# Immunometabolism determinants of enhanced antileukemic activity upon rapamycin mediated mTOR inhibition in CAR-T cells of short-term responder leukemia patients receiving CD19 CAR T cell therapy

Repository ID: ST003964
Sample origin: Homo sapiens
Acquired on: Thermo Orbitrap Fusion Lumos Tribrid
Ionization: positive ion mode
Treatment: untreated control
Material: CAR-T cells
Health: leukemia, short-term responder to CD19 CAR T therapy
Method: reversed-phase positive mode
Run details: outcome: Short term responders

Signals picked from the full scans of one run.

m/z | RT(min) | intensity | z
761.5881 | 16.86 | 5.3e5 | -
299.0893 | 16.86 | 5.2e5 | -
599.3403 | 16.86 | 5.1e5 | -
460.2903 | 16.86 | 4.9e5 | -
306.8950 | 16.86 | 8.9e5 | -
166.0863 | 16.86 | 8.2e5 | -
412.4153 | 16.86 | 7.9e5 | -
154.0863 | 16.86 | 7.5e5 | -
732.5533 | 16.86 | 7.2e5 | -
321.1311 | 16.86 | 6.3e5 | -
416.1970 | 16.86 | 5.7e5 | -
253.1048 | 16.86 | 4.5e5 | -
348.2380 | 16.86 | 3.9e5 | -
679.4482 | 16.88 | 1.2e6 | -
401.3419 | 16.88 | 4.6e5 | -
441.1897 | 16.88 | 4.4e5 | -
180.1020 | 16.89 | 1.6e6 | -
238.9074 | 16.89 | 1.2e6 | -
343.2110 | 16.89 | 5.3e5 | -
383.2429 | 16.89 | 4.9e5 | -
398.2386 | 16.89 | 4.6e5 | -
147.1168 | 16.89 | 4.5e5 | -
225.1485 | 16.89 | 4.2e5 | -
191.1066 | 16.89 | 4.0e5 | -
243.1227 | 16.89 | 4.0e5 | -
113.0166 | 16.90 | 2.2e6 | -
112.5193 | 16.90 | 1.1e6 | -
161.9695 | 16.90 | 5.9e5 | -
101.0102 | 16.90 | 4.5e5 | -
142.9867 | 16.90 | 3.8e5 | -
388.2543 | 16.90 | 3.6e5 | -
161.0961 | 16.90 | 3.5e5 | -
188.9787 | 16.91 | 1.0e6 | -
145.9544 | 16.91 | 9.2e5 | -
123.9643 | 16.91 | 8.9e5 | -
120.0255 | 16.91 | 4.2e5 | -
702.2133 | 16.91 | 4.0e5 | -
464.2849 | 16.91 | 3.3e5 | -
708.5115 | 16.91 | 3.2e5 | -
293.8853 | 16.92 | 2.1e6 | -
142.9912 | 16.92 | 1.3e6 | -
257.9394 | 16.92 | 1.1e6 | -
125.9722 | 16.92 | 7.1e5 | -
361.8726 | 16.92 | 6.1e5 | -
289.8896 | 16.92 | 5.9e5 | -
174.9568 | 16.92 | 5.5e5 | -
298.9659 | 16.92 | 5.5e5 | -
309.9006 | 16.92 | 5.4e5 | -
140.9855 | 16.92 | 5.2e5 | -
104.1070 | 16.92 | 4.8e5 | -
793.5556 | 16.92 | 4.1e5 | -
386.8378 | 16.92 | 3.9e5 | -
128.0192 | 16.92 | 3.9e5 | -
239.1490 | 16.92 | 3.7e5 | -
337.2014 | 16.92 | 3.4e5 | -
143.9589 | 16.93 | 2.0e6 | -
207.0175 | 16.93 | 2.0e6 | -
165.9909 | 16.93 | 1.3e6 | -
143.9809 | 16.93 | 1.3e6 | -
334.9118 | 16.93 | 1.2e6 | -
131.5335 | 16.93 | 7.8e5 | -
101.0116 | 16.93 | 7.2e5 | -
108.5175 | 16.93 | 6.3e5 | -
114.0165 | 16.93 | 6.3e5 | -
284.9109 | 16.93 | 5.9e5 | -
116.9719 | 16.93 | 5.9e5 | -
110.0087 | 16.93 | 5.7e5 | -
295.8816 | 16.93 | 5.3e5 | -
353.2322 | 16.93 | 3.8e5 | -
138.0274 | 16.93 | 3.5e5 | -
101.5087 | 16.94 | 1.7e6 | -
100.0110 | 16.94 | 1.5e6 | -
332.9163 | 16.94 | 1.4e6 | -
185.9834 | 16.94 | 7.0e5 | -
158.9860 | 16.94 | 6.1e5 | -
259.9353 | 16.94 | 4.8e5 | -
142.9837 | 16.94 | 4.7e5 | -
531.4072 | 16.94 | 4.4e5 | -
132.5312 | 16.94 | 3.8e5 | -
100.0139 | 16.95 | 1.8e6 | -
111.5189 | 16.95 | 1.3e6 | -
359.8769 | 16.95 | 7.0e5 | -
190.9782 | 16.95 | 3.9e5 | -
884.4949 | 16.95 | 3.5e5 | -
478.3297 | 16.95 | 3.0e5 | -
112.5196 | 16.96 | 1.5e6 | -
209.0130 | 16.96 | 8.0e5 | -
314.9437 | 16.96 | 6.4e5 | -
239.9668 | 16.96 | 5.3e5 | -
354.9320 | 16.96 | 4.8e5 | -
312.3264 | 16.96 | 4.6e5 | -
167.9864 | 16.96 | 4.5e5 | -
220.9347 | 16.96 | 4.4e5 | -
439.1941 | 16.96 | 3.5e5 | -
125.0378 | 16.96 | 3.1e5 | -
156.9906 | 16.97 | 1.7e6 | -
140.9912 | 16.97 | 1.1e6 | -
111.0391 | 16.97 | 9.6e5 | -
400.7643 | 16.97 | 5.4e5 | -
300.8780 | 16.97 | 4.8e5 | -
421.8478 | 16.97 | 4.6e5 | -
811.6024 | 16.97 | 3.5e5 | -
299.1857 | 16.97 | 3.5e5 | -
115.9640 | 16.98 | 2.1e6 | -
760.5841 | 16.98 | 9.5e5 | -
255.9442 | 16.98 | 8.6e5 | -
371.2644 | 16.98 | 4.1e5 | -
759.5720 | 16.98 | 3.9e5 | -
410.7620 | 16.99 | 8.9e5 | -
143.9968 | 16.99 | 6.8e5 | -
109.5215 | 16.99 | 5.5e5 | -
154.0049 | 16.99 | 5.3e5 | -
291.9278 | 16.99 | 4.5e5 | -
766.5744 | 16.99 | 3.1e5 | -
341.9042 | 16.99 | 3.0e5 | -
275.9124 | 17.00 | 8.5e5 | -
117.9595 | 17.00 | 7.7e5 | -
368.8651 | 17.00 | 3.5e5 | -
221.1173 | 17.00 | 3.3e5 | -
139.0179 | 17.01 | 1.5e6 | -
102.5355 | 17.01 | 6.8e5 | -
153.9933 | 17.01 | 3.5e5 | -
886.5797 | 17.01 | 3.0e5 | -
223.9886 | 17.02 | 1.8e6 | -
454.4257 | 17.02 | 9.9e5 | 1
758.5682 | 17.02 | 8.4e5 | -
411.2633 | 17.02 | 5.2e5 | -
271.9166 | 17.02 | 4.7e5 | -
459.2571 | 17.02 | 3.2e5 | -
112.9783 | 17.02 | 3.2e5 | -
181.9884 | 17.03 | 7.4e5 | -
370.3548 | 17.03 | 5.5e5 | -
812.6137 | 17.03 | 3.4e5 | -
168.0161 | 17.03 | 3.4e5 | -
137.0597 | 17.03 | 3.1e5 | -
343.2857 | 17.04 | 8.4e5 | -
312.1504 | 17.04 | 4.1e5 | -
279.1579 | 17.04 | 3.4e5 | -
185.1173 | 17.04 | 3.4e5 | -
300.1807 | 17.04 | 3.0e5 | -
140.9616 | 17.05 | 7.5e5 | -
705.5821 | 17.05 | 6.6e5 | -
477.2304 | 17.05 | 4.3e5 | -
393.1887 | 17.05 | 4.0e5 | -
515.2829 | 17.05 | 3.4e5 | -
314.1662 | 17.05 | 3.3e5 | -
287.0893 | 17.05 | 3.0e5 | -
344.2064 | 17.05 | 3.0e5 | -
369.3515 | 17.06 | 1.8e6 | -
785.5827 | 17.06 | 4.6e5 | -
235.1694 | 17.06 | 4.1e5 | -
269.2484 | 17.06 | 3.9e5 | -
337.2005 | 17.06 | 3.3e5 | -
112.9667 | 17.07 | 7.9e5 | -
182.9618 | 17.07 | 3.1e5 | -
349.1625 | 17.07 | 3.1e5 | -
324.1502 | 17.08 | 3.6e5 | -
814.6876 | 17.09 | 3.5e5 | -
725.5583 | 17.10 | 3.1e5 | -
343.7873 | 17.12 | 3.5e5 | -
522.3555 | 17.16 | 8.3e5 | -
119.0136 | 17.17 | 4.8e5 | -
165.9829 | 17.19 | 8.2e5 | -
149.9561 | 17.19 | 3.2e5 | -
494.8117 | 17.21 | 1.4e6 | -
490.8173 | 17.21 | 8.0e5 | -
195.9935 | 17.22 | 8.3e5 | -
496.3398 | 17.22 | 5.1e5 | -
178.9908 | 17.24 | 3.3e5 | -
126.9719 | 17.27 | 4.2e5 | -
113.9636 | 17.35 | 2.1e6 | -
494.8116 | 17.35 | 5.6e5 | -
147.0309 | 17.39 | 3.3e5 | -
173.0302 | 17.40 | 3.2e5 | -
123.0804 | 17.43 | 1.8e6 | -
132.0036 | 17.45 | 4.5e5 | -
145.0353 | 17.52 | 7.9e5 | -
352.2329 | 17.52 | 3.9e5 | -
118.0862 | 17.54 | 1.2e6 | -
128.9507 | 17.56 | 2.0e6 | -
130.9664 | 17.56 | 6.7e5 | -
138.9953 | 17.58 | 4.0e5 | -
115.9641 | 17.60 | 5.5e5 | -
118.0862 | 17.61 | 1.2e6 | -
139.9879 | 17.64 | 1.5e6 | -
123.0804 | 17.65 | 1.3e6 | -
111.9844 | 17.68 | 7.8e5 | -
110.0200 | 17.70 | 1.5e6 | -
118.0862 | 17.73 | 1.1e6 | -
102.0338 | 17.75 | 8.5e5 | -
118.0862 | 17.78 | 1.1e6 | -
115.9640 | 17.80 | 4.7e5 | -
130.9664 | 17.82 | 1.3e6 | -
114.9715 | 17.82 | 4.6e5 | -
137.9875 | 17.83 | 2.1e6 | 1
130.0079 | 17.83 | 4.5e5 | -
118.0862 | 17.86 | 1.2e6 | -
125.9862 | 17.86 | 9.9e5 | -
112.0179 | 17.88 | 7.3e5 | -
102.0339 | 17.88 | 7.1e5 | -
100.5100 | 17.88 | 5.8e5 | -
199.9755 | 17.90 | 3.8e5 | -
111.9844 | 17.91 | 9.9e5 | -
115.9641 | 17.91 | 4.2e5 | -
139.0179 | 17.94 | 3.7e5 | -
145.0353 | 17.96 | 6.7e5 | -
172.9564 | 17.97 | 7.2e5 | -
241.8840 | 17.97 | 3.5e5 | -
258.8866 | 17.98 | 1.6e6 | 1
282.9104 | 17.99 | 6.9e5 | 1
114.9715 | 17.99 | 4.9e5 | -
286.8817 | 17.99 | 3.1e5 | -
123.0804 | 18.01 | 8.2e5 | -
130.9664 | 18.02 | 1.6e6 | 1
110.0201 | 18.03 | 1.1e6 | -
112.0179 | 18.04 | 6.1e5 | -
115.9640 | 18.04 | 3.8e5 | -
111.9844 | 18.06 | 1.0e6 | -
125.9862 | 18.06 | 8.5e5 | -
114.9715 | 18.07 | 5.1e5 | -
204.9668 | 18.08 | 6.3e5 | -
139.0179 | 18.10 | 3.6e5 | -
112.0179 | 18.11 | 5.7e5 | -
118.0863 | 18.13 | 1.2e6 | -
146.9614 | 18.14 | 3.5e5 | -
114.9715 | 18.15 | 5.9e5 | -
156.9661 | 18.16 | 1.7e6 | -
111.0202 | 18.16 | 1.2e6 | -
102.0339 | 18.16 | 6.0e5 | -
100.5099 | 18.17 | 4.6e5 | -
123.0403 | 18.17 | 4.5e5 | -
115.9641 | 18.17 | 4.0e5 | -
111.9844 | 18.18 | 1.1e6 | -
227.9830 | 18.18 | 5.9e5 | -
143.0396 | 18.18 | 5.5e5 | -
149.9561 | 18.18 | 3.8e5 | -
146.9804 | 18.24 | 1.9e6 | -
158.0029 | 18.25 | 1.4e6 | -
100.5100 | 18.25 | 4.6e5 | -
167.9819 | 18.26 | 3.5e5 | -
111.0202 | 18.29 | 1.3e6 | -
110.0200 | 18.29 | 8.6e5 | -
138.0914 | 18.30 | 1.0e6 | -
130.0079 | 18.30 | 4.4e5 | -
115.9641 | 18.30 | 4.0e5 | -
125.9862 | 18.31 | 8.5e5 | -
303.8839 | 18.32 | 1.7e6 | -
118.0863 | 18.32 | 1.2e6 | -
130.9664 | 18.33 | 2.0e6 | -
114.9715 | 18.33 | 6.7e5 | -
111.9844 | 18.37 | 1.1e6 | -
118.0862 | 18.38 | 1.2e6 | -
111.0202 | 18.38 | 1.0e6 | -
110.0200 | 18.38 | 7.6e5 | -
100.5100 | 18.38 | 4.7e5 | -
111.0202 | 18.43 | 1.0e6 | -
115.9641 | 18.43 | 4.0e5 | -
146.9804 | 18.46 | 1.7e6 | -
111.9844 | 18.46 | 9.9e5 | -
115.9640 | 18.47 | 3.8e5 | -
139.9822 | 18.48 | 1.4e6 | -
118.0863 | 18.49 | 1.1e6 | -
111.0202 | 18.49 | 9.3e5 | -
100.5099 | 18.51 | 3.9e5 | -
118.0862 | 18.53 | 1.2e6 | -
125.9862 | 18.54 | 7.9e5 | -
138.0914 | 18.54 | 7.3e5 | -
110.0200 | 18.54 | 6.6e5 | -
102.0339 | 18.54 | 4.3e5 | -
158.9570 | 18.54 | 4.2e5 | -
130.9664 | 18.55 | 2.0e6 | -
114.9715 | 18.55 | 6.5e5 | -
112.0180 | 18.55 | 3.9e5 | -
100.5100 | 18.55 | 3.8e5 | -
143.0396 | 18.56 | 5.2e5 | -
115.9641 | 18.56 | 3.9e5 | 1
118.0862 | 18.60 | 1.3e6 | -
102.0338 | 18.60 | 3.9e5 | -
139.9822 | 18.64 | 1.9e6 | -
118.0863 | 18.64 | 1.3e6 | -
125.9862 | 18.64 | 8.8e5 | 1
110.0200 | 18.64 | 6.6e5 | -
114.9715 | 18.64 | 6.4e5 | -
100.5099 | 18.64 | 3.5e5 | -
158.9584 | 18.67 | 5.1e5 | -
100.5099 | 18.67 | 3.8e5 | -
115.9641 | 18.67 | 3.6e5 | -
156.9661 | 18.69 | 1.4e6 | -
130.0079 | 18.70 | 4.4e5 | -
111.9684 | 18.70 | 3.8e5 | -
112.0180 | 18.70 | 3.6e5 | -
130.9664 | 18.71 | 1.9e6 | -
111.0202 | 18.71 | 1.0e6 | -
110.0200 | 18.71 | 7.1e5 | -
138.0913 | 18.71 | 6.0e5 | -
115.9641 | 18.72 | 4.0e5 | -
123.0403 | 18.74 | 3.7e5 | -
100.5099 | 18.75 | 3.7e5 | -
123.0804 | 18.76 | 5.3e5 | -
100.5100 | 18.78 | 3.7e5 | -
130.9664 | 18.86 | 1.8e6 | -
110.0200 | 18.86 | 6.1e5 | -
102.0338 | 18.86 | 3.6e5 | -
118.0863 | 18.87 | 1.4e6 | -
111.0202 | 18.87 | 7.7e5 | -
143.0396 | 18.87 | 4.8e5 | -
111.9684 | 18.87 | 3.8e5 | -
123.0804 | 18.89 | 5.3e5 | -
110.0200 | 18.90 | 5.9e5 | -
100.5100 | 18.91 | 3.7e5 | -
112.0180 | 18.94 | 3.3e5 | -
115.9641 | 18.95 | 4.0e5 | -
138.0914 | 18.97 | 4.8e5 | -
114.9715 | 18.99 | 5.9e5 | -
111.9684 | 18.99 | 3.6e5 | -
100.5099 | 19.06 | 3.1e5 | -
118.0862 | 19.07 | 1.4e6 | -
125.9862 | 19.07 | 8.7e5 | -
111.9844 | 19.10 | 6.2e5 | -
114.9715 | 19.12 | 5.6e5 | -
130.9664 | 19.14 | 1.6e6 | -
125.9863 | 19.20 | 8.4e5 | -
138.0914 | 19.20 | 4.3e5 | -
111.9683 | 19.22 | 3.2e5 | -
110.0200 | 19.23 | 4.0e5 | -
100.5100 | 19.24 | 3.1e5 | -
130.0079 | 19.26 | 3.8e5 | -
100.5100 | 19.31 | 3.2e5 | -
125.9862 | 19.36 | 8.8e5 | -
111.9684 | 19.36 | 3.5e5 | -
115.9641 | 19.37 | 3.9e5 | -
130.0079 | 19.37 | 3.8e5 | -
125.9862 | 19.39 | 7.9e5 | -
114.9715 | 19.44 | 5.6e5 | -
144.9822 | 19.45 | 1.9e6 | -
111.9684 | 19.46 | 3.3e5 | -
122.0964 | 19.50 | 9.9e5 | -
144.9822 | 19.51 | 2.0e6 | -
118.0862 | 19.53 | 1.4e6 | -
114.9715 | 19.54 | 5.6e5 | -
123.0804 | 19.54 | 4.5e5 | -
111.9844 | 19.56 | 4.2e5 | -
111.0202 | 19.57 | 4.3e5 | -
115.9640 | 19.57 | 3.6e5 | -
111.9683 | 19.57 | 3.2e5 | -
125.9862 | 19.60 | 8.7e5 | -
130.9664 | 19.65 | 1.5e6 | -
125.9862 | 19.65 | 8.4e5 | -
114.9715 | 19.65 | 5.9e5 | -
111.9844 | 19.65 | 4.2e5 | -
115.9640 | 19.65 | 3.7e5 | -
128.9508 | 19.71 | 2.2e6 | -
122.0964 | 19.71 | 8.5e5 | -
115.9641 | 19.71 | 3.2e5 | -
125.9862 | 19.72 | 8.7e5 | -
130.0079 | 19.72 | 3.8e5 | -
128.9508 | 19.81 | 2.2e6 | -
125.9862 | 19.81 | 8.5e5 | -
128.9508 | 19.85 | 2.1e6 | -
125.9862 | 19.87 | 8.4e5 | -
122.0964 | 19.87 | 7.8e5 | -
122.0964 | 19.91 | 6.7e5 | -
122.0964 | 19.95 | 7.4e5 | -
